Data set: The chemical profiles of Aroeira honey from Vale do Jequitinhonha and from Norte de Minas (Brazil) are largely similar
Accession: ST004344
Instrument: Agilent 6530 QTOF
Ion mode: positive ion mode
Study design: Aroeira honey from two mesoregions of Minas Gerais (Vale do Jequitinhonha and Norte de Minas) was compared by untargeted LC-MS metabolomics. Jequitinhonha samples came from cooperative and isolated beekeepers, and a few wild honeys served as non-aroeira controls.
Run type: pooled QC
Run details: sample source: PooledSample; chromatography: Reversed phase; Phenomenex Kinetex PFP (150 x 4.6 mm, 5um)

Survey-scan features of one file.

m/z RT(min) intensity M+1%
109.066 8.63 1.1e3 -
121.084 8.64 2.1e3 -
369.149 8.64 1.1e3 -
365.130 8.65 2.2e3 -
533.217 8.65 1.2e3 -
319.125 8.66 1.2e3 -
133.065 8.66 1.1e3 -
109.027 8.67 1.6e3 -
340.164 8.67 1.3e3 -
431.182 8.68 3.5e3 31
287.108 8.68 2.3e3 -
178.087 8.68 1.5e3 -
280.143 8.68 1.4e3 -
140.956 8.68 1.0e3 -
391.284 8.69 1.9e3 -
194.120 8.69 1.4e3 -
120.954 8.69 1.1e3 -
177.092 8.70 1.3e3 -
405.167 8.71 2.9e3 -
216.980 8.71 1.3e3 -
283.108 8.71 1.1e3 -
256.108 8.72 2.3e3 -
319.131 8.72 1.7e3 -
468.258 8.72 1.2e3 -
170.065 8.72 1.1e3 -
170.998 8.72 1.1e3 -
283.110 8.72 1.0e3 -
304.129 8.72 1.6e3 -
116.931 8.72 1.6e3 -
261.129 8.72 1.5e3 -
141.959 8.72 1.4e3 -
286.115 8.72 1.2e3 -
166.087 8.72 1.1e3 -
114.058 8.72 1.1e3 -
275.147 8.73 4.6e3 16
161.059 8.73 1.7e3 -
320.186 8.73 1.2e3 -
234.149 8.73 1.1e3 -
150.110 8.73 1.0e3 -
158.060 8.74 2.5e3 -
265.022 8.74 1.9e3 -
349.139 8.74 1.8e3 -
365.172 8.74 1.1e3 -
260.114 8.75 1.4e3 -
136.115 8.75 1.4e3 -
108.080 8.76 1.3e3 -
158.153 8.76 1.1e3 -
211.086 8.77 3.5e3 -
271.107 8.77 2.3e3 -
107.073 8.78 2.9e3 -
263.141 8.78 1.7e3 -
376.102 8.78 1.7e3 -
138.964 8.78 1.3e3 -
155.154 8.79 3.1e3 -
279.160 8.79 1.7e3 -
355.069 8.79 1.3e3 -
329.114 8.79 1.1e3 -
499.141 8.80 2.9e3 -
297.240 8.80 2.4e3 -
149.060 8.80 2.2e3 -
246.149 8.80 1.1e3 -
122.968 8.80 1.1e3 -
266.129 8.81 4.0e3 -
151.112 8.82 1.5e3 -
267.131 8.82 1.4e3 -
169.123 8.82 2.1e3 -
245.096 8.82 1.3e3 -
109.101 8.83 2.7e3 -
243.093 8.83 2.2e3 -
465.186 8.84 2.1e3 -
310.146 8.84 1.8e3 -
279.067 8.84 1.8e3 -
123.117 8.84 1.8e3 -
263.137 8.84 1.4e3 -
359.131 8.85 1.7e3 -
261.044 8.85 1.3e3 -
305.068 8.85 1.2e3 -
255.110 8.85 1.2e3 -
211.146 8.85 1.1e3 -
123.045 8.85 1.1e3 -
244.942 8.86 1.8e3 -
204.072 8.86 1.6e3 -
349.095 8.86 1.5e3 -
341.069 8.86 1.4e3 -
441.296 8.86 1.2e3 -
266.980 8.86 1.2e3 -
240.975 8.86 1.2e3 -
303.011 8.86 1.1e3 -
264.981 8.87 4.1e3 -
205.029 8.87 3.7e3 24
238.979 8.87 2.1e3 -
305.154 8.87 1.8e3 -
387.149 8.87 1.5e3 -
335.111 8.87 1.0e3 -
136.076 8.88 4.8e3 -
425.052 8.88 4.1e3 -
254.951 8.88 3.6e3 -
369.082 8.88 3.5e3 35
393.298 8.88 3.0e3 -
329.171 8.88 2.6e3 -
449.076 8.88 2.4e3 -
431.067 8.88 2.3e3 -
407.139 8.88 2.3e3 -
365.106 8.88 2.0e3 -
357.118 8.88 2.0e3 -
623.074 8.88 1.9e3 -
943.992 8.88 1.8e3 -
569.151 8.88 1.7e3 -
401.075 8.88 1.7e3 -
147.984 8.88 1.7e3 -
681.222 8.88 1.7e3 -
176.039 8.88 1.6e3 -
143.048 8.88 1.4e3 -
210.960 8.88 1.3e3 -
206.976 8.88 1.1e3 -
236.985 8.88 4.2e3 -
135.044 8.88 4.1e3 -
401.033 8.88 3.9e3 29
209.115 8.88 3.8e3 -
300.979 8.88 3.6e3 -
607.110 8.88 3.3e3 46
629.092 8.88 3.2e3 24
253.029 8.88 2.9e3 -
315.155 8.88 2.2e3 -
431.180 8.88 2.0e3 -
321.095 8.88 2.0e3 -
193.017 8.88 1.8e3 -
429.166 8.88 1.8e3 -
102.506 8.88 1.8e3 -
162.039 8.88 1.5e3 -
347.080 8.88 1.5e3 -
538.142 8.88 1.5e3 -
805.134 8.88 1.3e3 43
345.151 8.88 1.2e3 -
303.015 8.88 1.2e3 -
313.175 8.88 1.2e3 -
360.106 8.88 1.2e3 -
225.001 8.88 1.2e3 -
159.042 8.89 4.4e3 -
208.990 8.89 4.2e3 -
403.069 8.89 3.9e3 -
118.981 8.89 2.9e3 -
225.034 8.89 2.7e3 -
156.033 8.89 2.5e3 -
583.132 8.89 2.1e3 -
105.040 8.89 1.9e3 -
589.195 8.89 1.7e3 -
178.087 8.89 1.5e3 -
148.040 8.89 1.4e3 -
119.049 8.89 1.4e3 -
353.303 8.89 1.3e3 -
275.132 8.89 1.1e3 -
499.144 8.90 4.8e3 31
455.153 8.90 1.8e3 -
207.031 8.90 1.5e3 -
107.050 8.90 1.4e3 -
256.949 8.90 1.1e3 -
243.117 8.90 1.0e3 -
305.147 8.91 2.0e3 -
513.159 8.91 1.9e3 -
345.146 8.91 1.7e3 -
535.236 8.91 1.7e3 -
307.148 8.91 1.6e3 -
117.070 8.92 1.9e3 -
137.963 8.92 1.5e3 -
267.062 8.92 1.1e3 -
195.093 8.93 2.8e3 -
175.121 8.93 1.9e3 -
143.073 8.93 1.8e3 -
121.052 8.93 4.6e3 -
267.119 8.93 3.0e3 -
264.978 8.93 1.5e3 -
115.055 8.93 1.2e3 -
329.115 8.93 1.2e3 -
196.095 8.93 1.1e3 -
130.065 8.94 3.8e3 -
242.119 8.94 1.4e3 -
200.165 8.94 1.4e3 -
111.011 8.94 1.1e3 -
343.134 8.95 1.3e3 -
355.070 8.95 1.1e3 -
151.076 8.96 1.9e3 -
108.055 8.96 1.6e3 -
137.965 8.96 1.3e3 -
133.064 8.97 1.5e3 -
123.081 8.97 1.1e3 -
327.202 8.98 2.4e3 -
138.965 8.98 1.0e3 -
345.151 8.99 1.2e3 -
128.049 8.99 2.8e3 -
351.134 8.99 2.0e3 -
104.049 8.99 2.0e3 -
409.153 8.99 1.4e3 -
243.092 8.99 1.1e3 -
117.058 9.00 4.5e3 -
107.085 9.00 3.1e3 -
271.062 9.00 1.5e3 -
153.129 9.01 4.4e3 16
263.073 9.01 2.6e3 -
461.241 9.01 1.5e3 -
209.088 9.01 1.4e3 -
264.124 9.01 1.4e3 -
453.211 9.01 1.3e3 -
261.037 9.01 1.2e3 -
167.034 9.01 1.2e3 -
188.984 9.01 1.1e3 -
451.214 9.02 3.7e3 -
435.236 9.02 1.9e3 -
325.072 9.02 1.4e3 -
143.001 9.02 1.2e3 -
221.114 9.02 1.1e3 -
121.063 9.03 4.4e3 -
195.157 9.03 2.2e3 -
303.107 9.03 2.1e3 -
218.117 9.03 2.0e3 -
257.126 9.03 2.0e3 -
259.114 9.03 1.2e3 -
271.084 9.04 1.8e3 -
247.096 9.04 1.6e3 -
334.105 9.04 1.4e3 -
317.120 9.04 1.2e3 -
441.298 9.04 1.2e3 -
239.127 9.04 2.9e3 -
261.114 9.04 2.2e3 -
133.102 9.04 1.1e3 -
209.115 9.05 4.7e3 17
225.111 9.05 2.3e3 24
221.118 9.05 1.2e3 -
281.138 9.05 1.1e3 -
245.137 9.06 2.3e3 -
285.161 9.06 1.4e3 -
263.138 9.07 1.7e3 -
265.025 9.07 1.6e3 -
299.102 9.08 4.5e3 -
363.162 9.08 3.8e3 -
216.979 9.08 1.4e3 -
141.959 9.08 1.4e3 -
329.112 9.08 1.2e3 -
129.100 9.09 1.5e3 -
279.160 9.09 1.4e3 -
334.108 9.09 1.7e3 -
217.106 9.09 1.3e3 -
359.157 9.09 1.1e3 -
347.123 9.10 2.9e3 -
195.093 9.11 3.3e3 -
305.146 9.11 2.2e3 -
276.158 9.11 1.8e3 -
120.953 9.11 1.3e3 -
307.148 9.11 1.1e3 -
267.119 9.12 2.7e3 -
215.123 9.12 1.7e3 -
201.123 9.12 1.1e3 -
344.133 9.13 2.7e3 -
359.131 9.13 2.6e3 -
167.107 9.13 1.8e3 -
215.127 9.13 1.5e3 -
149.097 9.13 1.4e3 -
130.195 9.13 1.3e3 -
289.126 9.14 2.0e3 -
372.157 9.14 1.4e3 -
361.141 9.14 1.1e3 -
488.157 9.15 2.8e3 32
366.117 9.15 2.4e3 -
357.116 9.15 1.8e3 -
441.805 9.15 1.6e3 -
349.102 9.15 1.1e3 -
455.151 9.16 2.8e3 -
176.986 9.17 2.3e3 -
223.095 9.17 1.8e3 -
357.208 9.17 1.7e3 -
261.126 9.17 1.6e3 -
329.175 9.17 1.5e3 -
313.121 9.17 1.4e3 -
151.111 9.17 1.2e3 -
140.985 9.17 1.2e3 -
188.071 9.17 1.1e3 -
121.029 9.18 3.7e3 -
309.124 9.18 1.6e3 -
399.261 9.18 1.6e3 -
449.196 9.19 2.5e3 -
243.090 9.19 1.9e3 -
553.266 9.19 1.8e3 -
123.116 9.19 1.5e3 -
237.079 9.19 1.4e3 -
119.016 9.19 1.3e3 -
551.253 9.19 1.1e3 -
239.114 9.20 4.0e3 -
111.081 9.20 3.8e3 -
379.150 9.20 2.9e3 -
541.223 9.20 2.8e3 37
597.296 9.20 2.5e3 36
241.105 9.20 1.7e3 -
287.114 9.20 1.6e3 -
116.929 9.20 1.3e3 -
243.066 9.20 1.3e3 -
331.062 9.20 1.2e3 -
598.073 9.20 1.2e3 -
509.172 9.20 4.9e3 -
469.187 9.20 4.7e3 28
415.237 9.20 4.5e3 -
511.169 9.20 3.5e3 -
191.074 9.20 3.4e3 -
243.023 9.20 3.3e3 -
281.042 9.20 2.9e3 -
431.208 9.20 2.8e3 -
321.093 9.20 2.0e3 -
527.224 9.20 2.0e3 -
541.110 9.20 2.0e3 -
221.102 9.20 1.8e3 -
439.233 9.20 1.7e3 -
571.143 9.20 1.7e3 -
119.085 9.20 1.7e3 -
309.096 9.20 1.6e3 -
261.129 9.20 1.6e3 -
277.096 9.20 1.5e3 -
579.087 9.20 1.5e3 -
409.152 9.20 1.4e3 -
465.183 9.20 1.4e3 -
365.227 9.20 1.4e3 -
325.028 9.20 1.3e3 -
465.231 9.20 1.3e3 -
123.011 9.20 1.2e3 -
216.122 9.20 1.2e3 -
245.022 9.20 1.2e3 -
443.139 9.20 1.2e3 -
108.997 9.20 1.1e3 -
573.142 9.20 1.1e3 -
109.101 9.21 4.8e3 -
561.115 9.21 4.8e3 -
387.168 9.21 4.7e3 27
199.117 9.21 4.7e3 29
271.064 9.21 4.6e3 -
227.095 9.21 3.4e3 -
261.036 9.21 3.2e3 -
143.002 9.21 3.0e3 -
253.053 9.21 2.6e3 -
193.107 9.21 2.6e3 -
105.070 9.21 2.6e3 -
225.058 9.21 2.2e3 -
393.122 9.21 2.1e3 -
457.207 9.21 2.0e3 -
565.109 9.21 1.9e3 -
111.012 9.21 1.9e3 -
543.108 9.21 1.6e3 -
120.090 9.21 1.6e3 -
267.065 9.21 1.5e3 -
547.134 9.21 1.4e3 -
194.116 9.21 1.4e3 -
124.991 9.21 1.4e3 -
577.090 9.21 1.3e3 -
291.086 9.21 1.3e3 -
383.031 9.21 1.3e3 -
497.236 9.21 1.3e3 -
133.101 9.21 1.1e3 -
193.111 9.22 1.8e3 -
223.064 9.22 1.7e3 -
581.264 9.22 1.6e3 -
401.254 9.22 1.5e3 -
253.126 9.22 1.3e3 -
533.264 9.22 1.2e3 -
125.027 9.22 1.2e3 -
314.127 9.22 1.0e3 -
383.299 9.23 2.2e3 -
192.102 9.23 1.1e3 -
308.132 9.24 3.2e3 -
318.108 9.24 1.8e3 -
149.061 9.24 1.4e3 -
196.161 9.24 1.1e3 -
234.149 9.25 1.5e3 -
411.194 9.25 1.4e3 -
146.093 9.26 1.2e3 -
279.157 9.26 1.2e3 -
147.056 9.26 4.2e3 -
267.064 9.26 1.6e3 -
353.114 9.26 1.1e3 -
305.155 9.26 1.1e3 -
258.113 9.27 3.3e3 -
217.103 9.27 1.4e3 -
167.106 9.27 1.4e3 -
127.038 9.27 1.4e3 -
228.102 9.27 1.3e3 -
362.196 9.28 1.9e3 -
347.084 9.28 1.9e3 -
265.024 9.28 1.5e3 -
413.137 9.28 1.3e3 -
144.066 9.29 4.8e3 -
287.103 9.29 4.5e3 19
245.081 9.29 1.6e3 -
258.147 9.29 1.2e3 -
255.109 9.29 1.1e3 -
483.145 9.29 1.0e3 -
411.163 9.30 3.5e3 34
139.074 9.30 1.6e3 -
267.112 9.30 1.5e3 -
105.033 9.30 1.4e3 -
165.054 9.30 1.4e3 -
125.096 9.30 1.3e3 -
333.152 9.30 1.1e3 -
289.161 9.31 3.5e3 -
271.086 9.31 3.4e3 29
